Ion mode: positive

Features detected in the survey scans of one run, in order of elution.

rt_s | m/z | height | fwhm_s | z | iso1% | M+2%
775 | 149.032 | 7.8e0 | 6 | - | - | -
775 | 115.970 | 2.9e1 | 20 | - | - | -
775 | 258.906 | 8.1e0 | 5 | - | - | -
776 | 144.987 | 8.4e0 | 5 | - | - | -
776 | 114.975 | 5.1e0 | 3 | - | - | -
776 | 186.983 | 2.7e1 | 4 | - | - | -
776 | 128.955 | 1.5e1 | 3 | - | - | -
776 | 117.961 | 1.4e1 | 9 | - | - | -
777 | 142.994 | 1.4e1 | 4 | - | - | -
777 | 340.372 | 9.1e0 | 4 | - | - | -
777 | 203.006 | 5.1e0 | 4 | - | - | -
777 | 224.000 | 2.6e1 | 4 | - | - | -
777 | 113.019 | 2.6e1 | 25 | - | - | -
777 | 241.895 | 1.9e1 | 3 | - | - | -
778 | 337.285 | 2.4e1 | 3 | - | - | -
778 | 110.527 | 4.7e0 | 4 | - | - | -
779 | 113.967 | 3.2e1 | 16 | - | - | -
779 | 145.963 | 2.3e1 | 11 | - | - | -
779 | 139.028 | 4.1e0 | 6 | - | - | -
779 | 112.522 | 3.1e1 | 41 | - | - | -
779 | 272.879 | 8.1e0 | 3 | - | - | -
780 | 115.969 | 2.8e1 | 4 | - | - | -
780 | 108.026 | 5.1e0 | 4 | - | - | -
780 | 143.003 | 1.7e1 | 3 | - | - | -
780 | 101.071 | 1.6e1 | 4 | - | - | -
781 | 141.002 | 2.9e1 | 6 | - | - | -
781 | 114.017 | 1.4e1 | 4 | - | - | -
781 | 156.995 | 1.4e1 | 4 | - | - | -
781 | 102.516 | 6.1e0 | 5 | - | - | -
781 | 146.994 | 6.1e0 | 4 | - | - | -
781 | 182.196 | 5.1e0 | 5 | - | - | -
782 | 224.000 | 2.4e1 | 9 | - | - | -
782 | 101.011 | 1.3e1 | 9 | - | - | -
782 | 243.895 | 3.5e1 | 5 | - | - | -
783 | 125.972 | 1.5e1 | 4 | - | - | -
783 | 111.978 | 1.0e1 | 5 | - | - | -
783 | 408.367 | 8.1e0 | 5 | - | - | -
783 | 531.255 | 5.1e0 | 4 | - | - | -
783 | 157.093 | 5.1e0 | 4 | - | - | -
783 | 100.016 | 1.9e1 | 18 | - | - | -
